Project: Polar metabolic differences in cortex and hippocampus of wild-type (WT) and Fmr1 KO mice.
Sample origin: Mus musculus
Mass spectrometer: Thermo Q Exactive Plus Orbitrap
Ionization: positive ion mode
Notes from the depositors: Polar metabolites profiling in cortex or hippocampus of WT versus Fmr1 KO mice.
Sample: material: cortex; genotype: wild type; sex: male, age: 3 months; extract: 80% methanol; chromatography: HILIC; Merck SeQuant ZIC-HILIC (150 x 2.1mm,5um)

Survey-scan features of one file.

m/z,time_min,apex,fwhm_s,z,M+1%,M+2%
87.100,3.65,5.2e4,12,-,-,-
275.095,3.65,4.1e4,10,-,-,-
123.117,3.65,4.0e4,25,-,-,-
119.086,3.68,5.0e5,35,-,-,-
228.232,3.68,3.8e5,97,-,-,-
113.035,3.68,2.8e5,25,-,-,-
435.167,3.68,2.7e5,9,-,-,-
230.248,3.68,2.3e5,48,-,-,-
423.130,3.68,2.0e5,17,-,-,-
444.404,3.68,2.0e5,10,-,-,-
280.096,3.68,1.7e5,9,-,-,-
133.076,3.68,1.7e5,9,-,-,-
411.094,3.68,1.4e5,14,-,-,-
352.182,3.68,1.3e5,6,-,-,-
437.164,3.68,1.3e5,9,-,-,-
212.104,3.68,1.1e5,19,-,-,-
393.297,3.68,9.6e4,14,-,-,-
144.927,3.68,9.6e4,87,-,-,-
109.101,3.68,8.1e4,30,-,-,-
212.106,3.68,7.9e4,12,-,-,-
187.107,3.68,7.8e4,26,-,-,-
324.217,3.68,7.8e4,35,-,-,-
136.075,3.68,7.2e4,25,-,-,-
198.055,3.68,7.1e4,13,-,-,-
201.139,3.68,7.0e4,9,-,-,-
138.091,3.68,6.5e4,36,-,-,-
81.034,3.68,5.4e4,23,-,-,-
210.112,3.68,5.4e4,39,-,-,-
155.157,3.68,5.0e4,17,-,-,-
212.165,3.68,4.8e4,23,-,-,-
171.185,3.68,4.7e4,17,-,-,-
273.045,3.68,4.7e4,13,-,-,-
171.117,3.68,4.6e4,10,-,-,-
251.200,3.68,4.6e4,6,-,-,-
82.066,3.68,4.4e4,16,-,-,-
235.205,3.68,4.2e4,13,-,-,-
346.081,3.68,3.5e4,9,-,-,-
225.185,3.68,3.4e4,12,-,-,-
118.123,3.70,8.3e4,27,-,-,-
191.164,3.70,6.8e4,41,-,-,-
223.096,3.70,4.8e4,43,-,-,-
278.247,3.73,6.7e4,36,-,-,-
273.070,3.73,5.7e4,17,-,-,-
169.097,3.73,4.2e4,10,-,-,-
226.180,3.73,4.1e4,32,-,-,-
548.540,3.75,3.4e5,12,1,29,-
151.061,3.75,2.1e5,36,-,-,-
156.102,3.75,1.1e5,62,-,-,-
558.560,3.75,8.8e4,13,-,-,-
85.029,3.75,8.8e4,6,-,-,-
188.129,3.75,8.2e4,56,-,-,-
73.028,3.75,4.1e4,12,-,-,-
363.177,3.77,7.6e4,17,-,-,-
179.120,3.77,5.2e4,14,-,-,-
92.058,3.77,5.0e4,7,-,-,-
183.149,3.77,3.3e4,10,-,-,-
199.186,3.80,5.2e4,16,-,-,-
119.090,3.82,4.6e5,107,-,-,-
205.086,3.82,1.1e5,154,-,-,-
232.160,3.82,7.9e4,10,-,-,-
156.138,3.82,6.5e4,53,-,-,-
122.072,3.82,5.3e4,41,-,-,-
168.066,3.85,5.8e5,23,1,9,-
73.077,3.85,4.9e5,6,-,-,-
278.038,3.85,4.9e5,6,-,-,-
90.092,3.85,4.6e5,7,-,-,-
105.954,3.85,3.9e5,4,-,-,-
97.076,3.85,3.7e5,12,-,-,-
127.123,3.85,2.5e5,13,-,-,-
131.064,3.85,2.5e5,17,-,-,-
290.074,3.85,2.3e5,6,-,-,-
280.036,3.85,2.3e5,14,-,-,-
94.066,3.85,2.3e5,24,-,-,-
125.107,3.85,2.1e5,10,-,-,-
112.051,3.85,2.0e5,6,-,-,-
112.087,3.85,2.0e5,7,-,-,-
98.072,3.85,2.0e5,13,-,-,-
87.092,3.85,2.0e5,6,-,-,-
85.076,3.85,2.0e5,12,-,-,-
143.118,3.85,1.9e5,16,-,-,-
200.143,3.85,1.9e5,10,-,-,-
152.071,3.85,1.7e5,19,-,-,-
137.107,3.85,1.6e5,23,-,-,-
183.095,3.85,1.6e5,4,-,-,-
108.081,3.85,1.5e5,7,-,-,-
169.134,3.85,1.4e5,23,-,-,-
110.060,3.85,1.3e5,10,-,-,-
292.072,3.85,1.3e5,7,-,-,-
116.107,3.85,1.3e5,100,-,-,-
136.086,3.85,1.1e5,9,-,-,-
202.217,3.85,1.0e5,16,-,-,-
123.092,3.85,9.6e4,12,-,-,-
151.087,3.85,9.3e4,19,-,-,-
107.071,3.85,9.1e4,42,-,-,-
72.045,3.85,8.7e4,35,-,-,-
137.071,3.85,8.5e4,19,-,-,-
202.123,3.85,8.0e4,20,-,-,-
142.159,3.85,7.3e4,17,-,-,-
127.087,3.85,6.9e4,43,-,-,-
83.050,3.85,6.9e4,74,-,-,-
